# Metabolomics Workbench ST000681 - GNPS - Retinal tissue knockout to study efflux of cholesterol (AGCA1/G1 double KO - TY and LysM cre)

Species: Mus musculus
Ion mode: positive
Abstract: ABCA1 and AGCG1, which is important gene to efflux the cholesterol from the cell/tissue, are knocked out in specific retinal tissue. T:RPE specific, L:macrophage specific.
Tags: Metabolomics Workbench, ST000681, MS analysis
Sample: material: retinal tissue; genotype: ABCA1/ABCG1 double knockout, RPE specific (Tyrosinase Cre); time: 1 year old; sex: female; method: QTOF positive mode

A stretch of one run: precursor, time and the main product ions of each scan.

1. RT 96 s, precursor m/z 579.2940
{"msms": [[229.0012, 4], [283.1760, 4], [301.1401, 67], [426.3598, 3], [435.1696, 14], [451.3715, 4], [457.1475, 7], [457.1669, 5], [468.3854, 11], [477.2133, 6], [499.1964, 32], [499.3518, 8], [517.1666, 3], [517.3701, 100], [529.3281, 17], [529.3716, 4], [579.2860, 14]]}

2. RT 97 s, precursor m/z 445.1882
{"msms": [[59.0628, 17], [143.1009, 4], [147.1179, 6], [199.1671, 100], [215.1444, 10], [223.0521, 34], [241.0626, 9], [261.0818, 5], [261.1077, 6], [261.2226, 9], [269.2461, 13], [271.1997, 6], [273.2107, 5], [279.1147, 7], [287.2231, 33], [304.1613, 8], [304.2367, 6], [304.2498, 12], [304.2654, 6], [333.0717, 17], [335.1764, 12], [389.1322, 39]]}

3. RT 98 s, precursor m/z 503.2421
{"msms": [[59.0623, 8], [313.2729, 8], [389.1286, 3], [445.1873, 8], [445.2946, 15], [454.1705, 6], [454.2965, 18], [473.2666, 49], [473.3478, 100]]}

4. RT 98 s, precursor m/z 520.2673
{"msms": [[119.0852, 7], [249.1150, 3], [313.2752, 8], [389.1261, 3], [445.1915, 7], [445.2929, 13], [454.1783, 4], [454.3031, 10], [473.2646, 36], [473.3436, 100], [503.2433, 33], [503.3231, 6], [503.3639, 5], [520.2671, 3]]}

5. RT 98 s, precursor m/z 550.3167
{"msms": [[119.0854, 14], [133.0650, 3], [237.1658, 5], [473.2674, 8], [473.3465, 17], [503.2450, 10], [533.2863, 12], [533.3455, 100], [550.3119, 17]]}

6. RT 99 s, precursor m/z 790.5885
{"msms": [[133.0859, 6], [177.1116, 4], [371.2316, 4], [547.3335, 16], [556.4413, 18], [591.3633, 11], [746.5667, 96], [790.5912, 100]]}

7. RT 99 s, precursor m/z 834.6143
{"msms": [[133.0861, 4], [177.1124, 3], [547.3353, 5], [556.4448, 6], [591.3642, 9], [635.3828, 12], [746.5649, 36], [790.5925, 67], [834.6182, 100]]}

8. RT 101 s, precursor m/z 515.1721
{"msms": [[184.0738, 84], [429.3202, 14], [492.3454, 5], [510.3586, 100], [515.1741, 26]]}

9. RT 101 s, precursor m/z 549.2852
{"msms": [[59.0628, 31], [184.0736, 16], [459.2496, 3], [485.2629, 6], [504.3532, 4], [510.3585, 11], [515.1750, 5], [518.3186, 4], [518.3677, 9], [522.3562, 70], [544.3370, 22], [549.2857, 100]]}

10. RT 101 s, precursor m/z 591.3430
{"msms": [[59.0621, 7], [184.0735, 5], [485.2590, 4], [504.3468, 4], [510.3529, 6], [515.1648, 3], [518.3073, 4], [518.3741, 4], [522.3539, 52], [544.3322, 15], [549.2842, 100], [591.3394, 37]]}

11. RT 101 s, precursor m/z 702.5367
{"msms": [[89.0600, 1], [133.0855, 5], [177.1122, 3], [221.1378, 1], [265.1635, 1], [415.2560, 1], [459.2794, 1], [485.2692, 1], [503.3073, 16], [510.3567, 1], [518.3788, 1], [522.3564, 5], [544.3364, 1], [549.2874, 12], [591.3461, 7], [685.5125, 2], [700.3046, 1], [702.5370, 100]]}

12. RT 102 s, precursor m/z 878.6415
{"msms": [[133.0860, 4], [177.1127, 4], [503.3062, 19], [549.2886, 5], [591.3472, 4], [679.4108, 4], [702.5397, 100], [878.6431, 56]]}

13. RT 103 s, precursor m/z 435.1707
{"msms": [[133.0860, 6], [151.0936, 3], [165.0288, 7], [177.1099, 5], [183.0406, 14], [195.1220, 100], [229.0007, 22], [301.1405, 20], [309.2288, 3], [326.3790, 27], [363.3093, 68], [379.1060, 4], [380.3373, 34], [435.1691, 36]]}

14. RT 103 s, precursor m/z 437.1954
{"msms": [[147.0207, 2], [165.0324, 11], [177.1092, 3], [183.0409, 16], [195.1222, 46], [198.9918, 2], [229.0022, 27], [297.0681, 3], [301.1384, 18], [326.3788, 22], [363.3103, 52], [377.1290, 5], [379.1033, 5], [379.1193, 2], [380.3401, 24], [395.1341, 3], [435.1707, 45], [435.2394, 3], [435.2737, 3], [435.2979, 3], [435.3242, 4], [437.1921, 100]]}

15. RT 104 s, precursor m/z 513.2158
{"msms": [[89.0605, 4], [133.0841, 13], [177.1120, 8], [184.0724, 13], [185.0752, 6], [186.0748, 5], [239.1465, 3], [250.9843, 15], [283.1716, 4], [327.2007, 76], [328.2050, 15], [433.2656, 4], [437.1969, 3], [457.1510, 100], [489.3189, 11], [492.3441, 78], [495.3887, 24], [496.3936, 12], [513.2130, 56]]}

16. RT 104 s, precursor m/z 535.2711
{"msms": [[59.0630, 44], [177.1142, 2], [250.9842, 13], [327.2010, 25], [328.2043, 9], [393.1815, 3], [433.2801, 3], [457.1524, 75], [489.3198, 4], [492.3431, 25], [495.3900, 10], [496.3896, 7], [512.4117, 71], [513.2144, 29], [513.2916, 3], [513.3470, 3], [513.4158, 47], [535.2678, 100]]}

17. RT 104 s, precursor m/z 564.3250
{"msms": [[88.1122, 20], [119.0848, 4], [133.0641, 5], [184.0724, 3], [250.9830, 5], [327.2019, 11], [328.2034, 6], [413.1913, 5], [435.1722, 4], [457.1517, 46], [489.3212, 4], [492.3405, 15], [495.3871, 7], [496.3895, 4], [512.3441, 3], [512.4146, 37], [513.2147, 18], [513.4269, 26], [535.2689, 100], [535.3408, 4], [535.3747, 3], [547.2774, 4]]}

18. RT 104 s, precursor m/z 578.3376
{"msms": [[88.1123, 21], [133.0645, 4], [184.0739, 7], [229.0056, 5], [327.1990, 11], [328.2080, 6], [413.1880, 7], [413.2057, 4], [435.1766, 5], [457.1519, 40], [492.3457, 16], [495.4019, 8], [496.3965, 4], [512.3624, 6], [512.4150, 33], [513.2180, 18], [513.4189, 28], [535.2691, 100], [535.3503, 10], [547.2623, 8], [564.3268, 48], [578.3332, 44]]}

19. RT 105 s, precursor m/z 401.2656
{"msms": [[59.0618, 12], [151.0960, 9], [163.0724, 6], [195.1217, 8], [240.2707, 8], [251.0483, 9], [282.2814, 16], [283.2605, 7], [299.1915, 10], [307.2614, 5], [317.1909, 6], [319.2858, 9], [336.3187, 5], [343.1895, 7], [349.2866, 6], [360.3643, 39], [363.2774, 12], [363.2996, 16], [366.1566, 10], [366.2611, 36], [366.3199, 6], [401.2668, 100]]}

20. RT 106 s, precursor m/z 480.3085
{"msms": [[147.0206, 4], [159.0210, 4], [165.0307, 20], [183.0409, 27], [229.0026, 64], [283.1762, 14], [339.2876, 14], [379.1076, 14], [401.2675, 3], [417.1538, 3], [435.1685, 100], [451.3476, 4], [451.3690, 11], [468.3906, 41], [477.2131, 58]]}

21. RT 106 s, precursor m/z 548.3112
{"msms": [[146.9805, 6], [229.0010, 6], [327.2880, 14], [379.1055, 4], [435.1686, 30], [473.2625, 39], [489.2364, 4], [491.2349, 18], [532.3374, 100], [548.3088, 36]]}

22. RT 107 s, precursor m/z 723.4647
{"msms": [[133.0858, 4], [177.1127, 4], [415.2538, 31], [532.3348, 4], [614.4861, 100], [723.4655, 33]]}

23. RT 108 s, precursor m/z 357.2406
{"msms": [[59.0654, 6], [133.1006, 5], [151.0985, 4], [299.1936, 6], [305.1932, 8], [305.2530, 8], [309.1697, 7], [309.1921, 4], [309.2304, 9], [309.2839, 4], [317.1974, 7], [319.1175, 12], [319.1677, 6], [319.2469, 4], [322.1986, 4], [322.2744, 100], [340.2427, 3], [340.3000, 3], [357.2402, 35]]}

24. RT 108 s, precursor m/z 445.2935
{"msms": [[59.0631, 16], [151.0967, 6], [161.0940, 4], [219.1731, 5], [239.0515, 6], [239.0605, 4], [287.2320, 4], [305.2452, 4], [309.1336, 5], [309.1594, 5], [309.2348, 7], [309.2541, 4], [319.1188, 12], [319.2450, 6], [319.2633, 4], [322.2790, 69], [322.3048, 7], [357.1923, 5], [357.2387, 49], [357.3131, 4], [357.3526, 8], [445.2955, 100]]}

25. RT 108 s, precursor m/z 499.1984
{"msms": [[59.0638, 4], [119.0897, 3], [239.0571, 7], [305.2525, 5], [309.1573, 3], [309.2310, 3], [309.2610, 3], [322.2164, 3], [322.2738, 32], [337.2009, 4], [340.2857, 5], [357.1820, 4], [357.2018, 4], [357.2423, 28], [357.2975, 4], [393.1785, 5], [410.3508, 4], [445.2292, 32], [445.2969, 87], [445.3653, 5], [457.1475, 33], [499.1932, 100]]}

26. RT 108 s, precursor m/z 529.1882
{"msms": [[59.0623, 8], [250.9886, 3], [322.2721, 12], [357.2450, 10], [445.2308, 15], [445.2959, 38], [445.3881, 3], [457.1540, 38], [473.1275, 83], [499.1949, 85], [499.3112, 3], [499.3387, 5], [529.1887, 100]]}

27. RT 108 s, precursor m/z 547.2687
{"msms": [[119.0850, 9], [133.0652, 4], [250.9852, 3], [322.2793, 8], [357.2461, 8], [413.2040, 6], [445.2278, 7], [445.2519, 4], [445.2908, 28], [450.3971, 3], [457.1553, 26], [473.1288, 91], [499.1976, 58], [499.3245, 3], [499.3521, 5], [529.1895, 100], [529.2638, 4], [529.3259, 16], [529.3920, 4], [547.2614, 8]]}

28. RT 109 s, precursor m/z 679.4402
{"msms": [[371.2273, 23], [553.4341, 4], [570.4600, 76], [635.4161, 100], [679.4415, 85]]}

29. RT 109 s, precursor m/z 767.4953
{"msms": [[547.3318, 19], [570.4633, 3], [635.4135, 5], [679.4431, 9], [746.5635, 100], [767.4929, 22]]}

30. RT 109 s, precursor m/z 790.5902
{"msms": [[133.0848, 4], [177.1113, 3], [547.3290, 14], [570.4567, 3], [591.3561, 9], [679.4428, 8], [746.5629, 90], [767.4899, 44], [790.5887, 100]]}

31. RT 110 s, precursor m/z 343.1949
{"msms": [[56.9687, 4], [59.0620, 3], [149.0224, 22], [161.1307, 3], [163.0128, 3], [163.0731, 8], [178.0812, 4], [179.1083, 5], [189.0730, 6], [201.0349, 3], [202.0711, 4], [205.1032, 17], [205.1439, 3], [211.0628, 2], [218.1041, 3], [220.1268, 33], [235.1456, 18], [235.1686, 43], [285.1699, 2], [302.1447, 11], [302.1615, 3], [343.1935, 100]]}

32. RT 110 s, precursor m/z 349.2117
{"msms": [[149.0213, 6], [157.0117, 4], [163.0736, 5], [179.1051, 6], [189.0497, 5], [201.0446, 3], [205.1002, 9], [219.1150, 4], [220.1249, 22], [235.1474, 12], [235.1683, 23], [236.1510, 4], [282.2737, 3], [282.2883, 6], [284.2623, 5], [302.1357, 5], [302.1494, 8], [343.1927, 100], [343.2690, 5], [343.2898, 5], [343.3364, 12], [349.2120, 89]]}

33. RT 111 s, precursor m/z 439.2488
{"msms": [[133.0639, 6], [135.0785, 10], [159.1179, 4], [207.1035, 7], [235.1664, 6], [263.1255, 5], [273.0344, 5], [343.1971, 26], [344.2012, 6], [349.2128, 39], [361.2153, 3], [385.1607, 6], [385.2906, 100], [385.3415, 4], [439.2491, 37]]}

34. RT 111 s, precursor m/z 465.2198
{"msms": [[119.0851, 9], [135.0801, 8], [159.1166, 5], [197.0718, 5], [207.1013, 9], [220.1244, 15], [225.0684, 6], [235.1498, 52], [236.1559, 5], [237.1627, 10], [259.0122, 6], [263.1223, 6], [273.0326, 5], [331.1493, 27], [343.1946, 25], [344.2051, 5], [349.2140, 30], [349.2725, 5], [385.1580, 8], [385.2934, 100], [439.2532, 65], [439.3113, 10]]}

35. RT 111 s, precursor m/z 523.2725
{"msms": [[59.0627, 6], [125.0003, 9], [184.0736, 100], [327.2879, 10], [433.2746, 3], [492.3473, 21], [510.3565, 50], [523.2708, 11]]}

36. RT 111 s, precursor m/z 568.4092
{"msms": [[184.0732, 14], [492.3436, 6], [510.3552, 100], [549.2975, 19], [568.4083, 13]]}

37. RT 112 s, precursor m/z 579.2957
{"msms": [[184.0728, 18], [301.1404, 11], [492.3500, 8], [510.3561, 100], [549.2956, 8], [568.4088, 7]]}

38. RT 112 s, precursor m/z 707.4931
{"msms": [[503.3065, 20], [510.3569, 4], [702.5391, 100], [707.4887, 16]]}

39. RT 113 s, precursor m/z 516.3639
{"msms": [[104.1085, 4], [161.0190, 2], [179.0330, 2], [341.0892, 6], [341.2658, 79], [413.2637, 4], [457.2891, 26], [499.2769, 3], [516.3578, 100]]}

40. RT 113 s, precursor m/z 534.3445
{"msms": [[119.0851, 3], [133.0857, 5], [177.1115, 5], [327.2022, 45], [475.2678, 14], [509.4089, 9], [516.3651, 4], [517.2570, 7], [526.4318, 100], [534.3434, 55]]}

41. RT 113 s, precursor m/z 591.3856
{"msms": [[297.2378, 3], [371.2276, 7], [372.2322, 8], [526.4302, 7], [534.3445, 6], [571.4615, 56], [575.3170, 7], [575.4146, 100], [591.3872, 84]]}

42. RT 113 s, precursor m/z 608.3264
{"msms": [[492.2748, 5], [526.4300, 4], [534.3448, 3], [548.3030, 6], [571.4607, 34], [575.3163, 4], [575.4114, 60], [591.3863, 100], [608.3224, 76]]}

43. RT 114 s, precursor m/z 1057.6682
{"msms": [[473.2647, 4], [532.3375, 21], [548.3100, 15], [1041.6871, 100], [1057.6611, 62]]}

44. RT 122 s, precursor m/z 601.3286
{"msms": [[71.0616, 9], [184.0726, 21], [185.0753, 6], [455.1334, 6], [493.3514, 11], [511.2012, 6], [511.3590, 100], [601.3284, 29]]}

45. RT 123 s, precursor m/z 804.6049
{"msms": [[133.0863, 4], [177.1121, 3], [184.0720, 1], [221.1389, 1], [274.2746, 1], [316.2893, 1], [455.1351, 2], [493.3478, 3], [509.1928, 1], [511.2008, 2], [511.3594, 29], [591.3585, 11], [601.3270, 24], [601.4578, 2], [804.6053, 100]]}

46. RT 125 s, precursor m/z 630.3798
{"msms": [[119.0844, 5], [397.1982, 3], [531.2739, 18], [618.3786, 98], [630.3768, 100]]}

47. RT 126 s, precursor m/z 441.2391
{"msms": [[133.0853, 13], [177.1116, 8], [195.1242, 5], [239.1488, 100], [421.3506, 53], [438.3788, 81], [441.2387, 35]]}

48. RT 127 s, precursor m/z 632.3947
{"msms": [[101.1079, 4], [102.1284, 45], [143.1542, 3], [531.2740, 5], [589.3288, 84], [599.3135, 4], [632.3965, 100]]}

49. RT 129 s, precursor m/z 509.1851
{"msms": [[217.0989, 6], [223.0526, 6], [235.1107, 14], [281.0712, 10], [321.0302, 5], [377.0986, 3], [428.3741, 32], [433.1548, 100], [453.1173, 5], [453.1376, 4], [487.2385, 49], [487.3603, 69], [492.2208, 4], [509.1843, 49]]}

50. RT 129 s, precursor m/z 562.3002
{"msms": [[74.0976, 4], [223.0506, 9], [279.1160, 4], [321.0330, 5], [327.2004, 7], [335.1721, 3], [397.0562, 4], [428.3756, 7], [433.1563, 21], [453.1219, 16], [487.2349, 10], [487.3593, 12], [509.1859, 100], [509.4135, 5], [526.2217, 5], [526.3756, 4], [526.4305, 22], [562.3083, 12]]}

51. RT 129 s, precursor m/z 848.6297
{"msms": [[428.3753, 4], [433.1583, 7], [453.1253, 7], [487.2408, 4], [487.3601, 5], [509.1861, 44], [509.3998, 4], [526.3773, 3], [526.4344, 11], [531.2764, 6], [562.3079, 11], [604.3645, 100], [635.3844, 4], [848.6250, 27]]}

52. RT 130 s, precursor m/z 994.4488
{"msms": [[377.0967, 3], [428.3656, 3], [433.1541, 20], [453.1247, 7], [487.2295, 5], [487.3620, 4], [489.2160, 24], [506.2346, 11], [509.1851, 43], [526.4285, 9], [562.3074, 7], [570.2319, 6], [604.3606, 100], [635.3770, 4], [635.4007, 3], [848.4779, 3], [848.6291, 49], [865.3235, 7], [994.4589, 8]]}

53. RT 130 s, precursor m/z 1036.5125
{"msms": [[119.0855, 3], [397.2016, 6], [411.1817, 3], [489.2142, 6], [531.2747, 100], [548.3009, 53], [604.3627, 7], [848.6350, 5], [1036.5142, 42]]}

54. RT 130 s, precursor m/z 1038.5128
{"msms": [[397.2024, 7], [411.1807, 4], [531.2750, 100], [532.2771, 18], [533.2788, 15], [548.3005, 39], [549.3045, 8], [550.3085, 8], [1036.5106, 41], [1038.5212, 16]]}

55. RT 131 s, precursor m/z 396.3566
{"msms": [[133.0861, 9], [151.0954, 4], [177.1122, 7], [195.1226, 100], [196.1265, 7], [197.1256, 8], [269.2279, 4], [287.2385, 7], [295.1944, 17], [313.2047, 84], [331.2172, 42], [336.2182, 4], [355.2175, 7], [373.2250, 5], [377.3272, 87], [379.2866, 8], [379.3322, 11], [394.3541, 49], [396.3582, 5]]}

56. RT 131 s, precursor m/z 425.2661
{"msms": [[133.0647, 3], [195.1206, 7], [197.1276, 2], [287.2374, 1], [295.1977, 2], [313.2039, 35], [328.1791, 3], [331.2159, 20], [336.2248, 2], [346.1932, 2], [354.2352, 2], [355.2127, 2], [355.2418, 1], [373.2330, 2], [377.3259, 18], [379.2857, 4], [394.3543, 8], [411.1836, 5], [411.2836, 2], [411.3027, 2], [411.3295, 2], [425.2669, 100]]}

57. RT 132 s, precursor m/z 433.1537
{"msms": [[119.0852, 4], [147.1159, 4], [195.1227, 3], [223.0488, 4], [279.1103, 3], [313.2070, 18], [321.0306, 6], [331.2162, 10], [335.1794, 4], [377.0898, 12], [377.3265, 12], [394.3562, 5], [416.2169, 6], [425.2676, 100], [425.3185, 3], [433.1525, 49]]}

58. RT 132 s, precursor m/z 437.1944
{"msms": [[244.9995, 5], [295.1929, 9], [313.2027, 50], [321.0284, 10], [328.1785, 4], [331.2146, 25], [335.1781, 7], [336.2187, 5], [354.2328, 4], [355.2106, 6], [355.2512, 4], [373.2320, 4], [377.0955, 20], [377.1962, 25], [377.3318, 4], [394.3600, 7], [395.2109, 10], [411.1783, 4], [416.2209, 8], [425.2673, 100], [433.1537, 75], [437.1922, 94]]}

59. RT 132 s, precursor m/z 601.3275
{"msms": [[71.0617, 37], [184.0718, 11], [185.0747, 5], [321.0276, 29], [345.2151, 7], [377.0893, 79], [425.2712, 4], [433.1536, 43], [437.1960, 6], [455.1362, 33], [489.2159, 85], [506.2473, 13], [511.1973, 100], [511.3593, 48], [601.3229, 77]]}

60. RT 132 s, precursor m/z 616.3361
{"msms": [[86.0722, 14], [184.0698, 3], [184.0789, 3], [185.0787, 4], [321.0327, 13], [345.2061, 11], [377.0925, 58], [425.2722, 4], [433.1511, 36], [437.1841, 4], [437.2074, 6], [455.1369, 29], [489.2190, 69], [506.2390, 6], [506.2592, 4], [506.3552, 8], [511.1992, 87], [511.3508, 37], [575.4443, 4], [601.3279, 100], [601.4235, 7], [601.4669, 11]]}
